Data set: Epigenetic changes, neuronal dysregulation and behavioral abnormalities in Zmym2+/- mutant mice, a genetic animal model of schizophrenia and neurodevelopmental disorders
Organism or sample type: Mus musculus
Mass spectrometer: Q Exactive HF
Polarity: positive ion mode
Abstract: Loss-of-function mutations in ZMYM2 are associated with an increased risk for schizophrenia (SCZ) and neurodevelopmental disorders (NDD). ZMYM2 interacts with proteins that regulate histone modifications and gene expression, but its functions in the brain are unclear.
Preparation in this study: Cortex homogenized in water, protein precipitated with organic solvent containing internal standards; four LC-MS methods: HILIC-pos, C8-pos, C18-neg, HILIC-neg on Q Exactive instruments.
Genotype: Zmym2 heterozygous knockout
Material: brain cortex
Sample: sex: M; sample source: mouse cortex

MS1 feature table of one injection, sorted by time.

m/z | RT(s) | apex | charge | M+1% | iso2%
100.076 | 392 | 2.1e6 | - | - | -
159.113 | 392 | 5.0e5 | - | - | -
196.170 | 392 | 9.9e5 | - | - | -
166.098 | 392 | 3.7e5 | - | - | -
123.056 | 393 | 3.6e5 | - | - | -
184.074 | 394 | 3.5e5 | - | - | -
230.140 | 394 | 2.8e5 | - | - | -
794.606 | 394 | 3.5e5 | 1 | 51 | -
130.050 | 394 | 5.5e5 | - | - | -
100.076 | 395 | 1.5e6 | - | - | -
790.574 | 395 | 9.8e5 | 1 | 47 | -
101.071 | 395 | 3.0e6 | - | - | -
101.071 | 396 | 1.9e6 | - | - | -
184.074 | 396 | 6.9e5 | - | - | -
766.574 | 396 | 6.6e5 | 1 | 51 | 14
205.097 | 396 | 5.4e5 | - | - | -
89.617 | 397 | 3.2e5 | - | - | -
227.125 | 397 | 3.0e5 | - | - | -
205.097 | 398 | 1.9e6 | - | - | -
227.125 | 398 | 1.8e6 | - | - | -
184.074 | 398 | 7.7e5 | - | - | -
89.617 | 398 | 4.2e5 | - | - | -
115.070 | 399 | 1.2e6 | 1 | 3 | -
87.062 | 399 | 5.4e5 | - | - | -
205.097 | 399 | 2.1e6 | 1 | 12 | -
188.071 | 399 | 9.8e5 | 1 | 13 | -
115.070 | 399 | 1.3e6 | 1 | 2 | -
86.952 | 399 | 1.3e6 | - | - | -
115.064 | 400 | 4.0e5 | - | - | -
448.342 | 400 | 2.9e5 | 1 | 36 | -
195.643 | 400 | 5.9e5 | 2 | 15 | -
796.585 | 400 | 5.7e5 | - | - | -
792.590 | 400 | 5.2e5 | 1 | 46 | -
783.606 | 400 | 3.1e5 | - | - | -
86.951 | 400 | 2.8e6 | - | - | -
86.951 | 400 | 2.0e6 | - | - | -
780.554 | 400 | 1.5e6 | 1 | 45 | -
87.062 | 400 | 1.4e6 | - | - | -
87.063 | 400 | 8.3e5 | - | - | -
195.640 | 400 | 8.0e5 | - | - | -
195.891 | 400 | 3.8e5 | - | - | -
87.174 | 400 | 3.5e5 | - | - | -
87.622 | 400 | 8.7e5 | - | - | -
101.071 | 401 | 1.3e6 | - | - | -
87.398 | 401 | 6.6e5 | - | - | -
768.590 | 401 | 1.1e6 | 1 | 48 | -
428.373 | 401 | 7.4e5 | 1 | 33 | -
744.591 | 402 | 1.1e6 | 1 | 39 | 9
87.735 | 402 | 8.9e5 | - | - | -
126.022 | 402 | 7.4e5 | - | - | -
87.174 | 402 | 3.8e5 | - | - | -
87.511 | 402 | 3.0e5 | - | - | -
101.071 | 402 | 1.4e6 | - | - | -
87.623 | 402 | 1.0e6 | - | - | -
87.399 | 402 | 1.0e6 | - | - | -
197.152 | 402 | 5.3e5 | 2 | 13 | -
87.510 | 402 | 4.7e5 | - | - | -
197.155 | 402 | 3.7e5 | 2 | 19 | -
136.048 | 402 | 3.1e5 | - | - | -
84.508 | 402 | 2.0e6 | - | - | -
87.622 | 402 | 2.0e6 | - | - | -
426.358 | 403 | 9.5e5 | 1 | 32 | 9
87.734 | 403 | 9.5e5 | - | - | -
772.584 | 403 | 4.1e5 | 1 | 50 | -
84.619 | 403 | 2.3e6 | - | - | -
146.093 | 403 | 8.5e5 | 1 | 7 | -
760.617 | 403 | 6.4e5 | - | - | -
772.621 | 403 | 3.9e5 | 1 | 44 | -
774.600 | 404 | 2.1e6 | 1 | 56 | 13
764.595 | 404 | 5.8e5 | - | - | -
190.395 | 405 | 1.0e6 | - | - | -
84.731 | 405 | 8.4e5 | - | - | -
84.620 | 406 | 2.3e6 | - | - | -
190.144 | 406 | 2.0e6 | 2 | 12 | -
190.147 | 406 | 1.6e6 | - | - | -
190.398 | 406 | 7.7e5 | - | - | -
84.284 | 406 | 2.8e5 | - | - | -
124.087 | 406 | 2.3e6 | - | - | -
81.617 | 406 | 1.8e6 | - | - | -
746.570 | 407 | 1.7e6 | 1 | 48 | -
84.843 | 407 | 3.1e5 | - | - | -
84.732 | 407 | 1.0e6 | - | - | -
81.729 | 407 | 1.6e6 | - | - | -
748.585 | 407 | 1.1e6 | 1 | 55 | 15
735.622 | 408 | 3.0e5 | - | - | -
184.074 | 409 | 1.4e6 | 1 | 7 | -
81.393 | 409 | 7.0e5 | - | - | -
81.394 | 409 | 5.0e5 | - | - | -
81.729 | 409 | 3.0e6 | - | - | -
183.640 | 409 | 1.8e6 | - | - | -
183.891 | 409 | 8.9e5 | - | - | -
735.534 | 409 | 5.0e5 | - | - | -
81.730 | 409 | 1.9e6 | - | - | -
183.643 | 409 | 1.4e6 | 2 | 13 | -
81.840 | 409 | 7.1e5 | - | - | -
183.894 | 409 | 6.1e5 | - | - | -
81.841 | 409 | 4.6e5 | - | - | -
400.342 | 409 | 1.5e6 | 1 | 28 | -
720.590 | 410 | 3.1e6 | 1 | 42 | 14
730.539 | 410 | 3.6e5 | - | - | -
735.611 | 410 | 6.5e5 | - | - | -
72.081 | 410 | 3.1e5 | - | - | -
718.575 | 410 | 1.0e6 | 1 | 46 | -
101.071 | 410 | 1.5e6 | - | - | -
734.619 | 410 | 6.5e5 | - | - | -
128.131 | 411 | 1.6e6 | - | - | -
173.130 | 411 | 2.0e6 | - | - | -
78.503 | 411 | 7.8e5 | - | - | -
78.503 | 411 | 5.3e5 | - | - | -
704.522 | 411 | 5.1e5 | 1 | 44 | -
78.614 | 411 | 3.3e5 | - | - | -
100.076 | 411 | 1.5e6 | - | - | -
127.125 | 412 | 7.5e5 | - | - | -
692.558 | 412 | 6.9e5 | 1 | 40 | -
745.560 | 412 | 3.5e5 | 2 | 83 | -
116.107 | 412 | 1.1e6 | - | - | -
100.076 | 412 | 1.5e6 | - | - | -
198.186 | 413 | 1.3e6 | - | - | -
167.090 | 414 | 1.3e6 | 1 | 7 | -
728.520 | 414 | 6.7e5 | 1 | 39 | -
90.091 | 414 | 5.8e5 | 1 | 5 | -
74.097 | 414 | 4.6e5 | - | - | -
754.535 | 414 | 3.8e5 | 1 | 75 | -
757.052 | 414 | 3.7e5 | 1 | 28 | -
678.506 | 414 | 9.6e5 | 1 | 31 | 9
100.076 | 414 | 1.7e6 | 1 | 6 | -
198.186 | 414 | 1.4e6 | - | - | -
196.170 | 414 | 7.5e5 | - | - | -
769.558 | 414 | 4.4e5 | 2 | 75 | -
114.067 | 414 | 1.6e6 | - | - | -
146.165 | 414 | 5.7e5 | - | - | -
123.056 | 414 | 3.3e5 | 1 | 10 | -
173.130 | 415 | 2.0e6 | - | - | -
126.022 | 415 | 5.3e5 | - | - | -
144.982 | 415 | 4.8e5 | - | - | -
87.055 | 415 | 2.9e5 | - | - | -
196.170 | 415 | 8.4e5 | - | - | -
165.055 | 416 | 5.9e5 | - | - | -
198.186 | 416 | 1.4e6 | - | - | -
83.060 | 416 | 3.4e5 | 1 | 8 | -
372.311 | 416 | 1.9e6 | 1 | 23 | 2
216.086 | 416 | 3.1e5 | - | - | -
146.165 | 417 | 1.2e6 | - | - | -
158.027 | 417 | 3.2e5 | - | - | -
100.076 | 417 | 1.8e6 | 1 | 6 | -
125.091 | 417 | 1.4e6 | 1 | 3 | -
90.091 | 417 | 4.9e5 | - | - | -
165.114 | 417 | 4.1e5 | 1 | 10 | -
123.056 | 417 | 3.7e5 | - | - | -
230.140 | 417 | 3.6e5 | - | - | -
97.076 | 417 | 3.3e5 | - | - | -
116.107 | 417 | 2.0e6 | - | - | -
196.170 | 417 | 9.0e5 | - | - | -
165.055 | 417 | 8.3e5 | 1 | 10 | -
136.076 | 417 | 5.2e5 | - | - | -
406.132 | 417 | 4.0e5 | 1 | 14 | -
87.055 | 417 | 3.7e5 | - | - | -
226.045 | 417 | 3.4e5 | 1 | 11 | -
288.290 | 418 | 9.1e5 | - | - | -
165.055 | 418 | 7.3e5 | - | - | -
90.091 | 418 | 4.5e5 | - | - | -
146.165 | 418 | 1.4e6 | - | - | -
316.321 | 418 | 3.0e5 | - | - | -
114.067 | 419 | 1.9e6 | - | - | -
196.170 | 419 | 8.6e5 | - | - | -
144.982 | 419 | 5.7e5 | - | - | -
136.048 | 419 | 3.0e5 | 1 | 5 | -
116.107 | 419 | 1.7e6 | - | - | -
74.097 | 420 | 2.3e6 | - | - | -
198.186 | 420 | 1.5e6 | - | - | -
83.060 | 420 | 3.7e5 | - | - | -
114.067 | 420 | 1.9e6 | - | - | -
196.170 | 420 | 8.6e5 | - | - | -
146.165 | 420 | 1.5e6 | - | - | -
138.128 | 421 | 3.8e5 | - | - | -
114.067 | 421 | 1.8e6 | - | - | -
100.076 | 421 | 1.7e6 | - | - | -
74.097 | 422 | 3.0e6 | - | - | -
148.061 | 422 | 6.5e5 | - | - | -
144.982 | 422 | 5.3e5 | - | - | -
102.074 | 422 | 3.0e5 | - | - | -
87.055 | 422 | 3.5e5 | - | - | -
305.098 | 423 | 1.9e6 | 1 | 14 | 2
114.067 | 423 | 1.9e6 | - | - | -
100.076 | 423 | 1.8e6 | 1 | 5 | -
198.186 | 423 | 1.5e6 | - | - | -
158.154 | 423 | 8.2e5 | 1 | 9 | -
148.061 | 423 | 7.3e5 | 1 | 6 | -
327.080 | 423 | 5.3e5 | - | - | -
138.128 | 423 | 4.6e5 | - | - | -
146.165 | 424 | 1.5e6 | - | - | -
198.186 | 424 | 1.5e6 | - | - | -
132.102 | 424 | 1.5e6 | - | - | -
186.124 | 424 | 4.3e5 | - | - | -
216.086 | 424 | 2.8e5 | - | - | -
86.096 | 425 | 1.2e6 | - | - | -
90.091 | 425 | 6.7e5 | - | - | -
87.055 | 425 | 4.2e5 | - | - | -
102.128 | 425 | 3.5e5 | - | - | -
123.056 | 426 | 3.1e5 | - | - | -
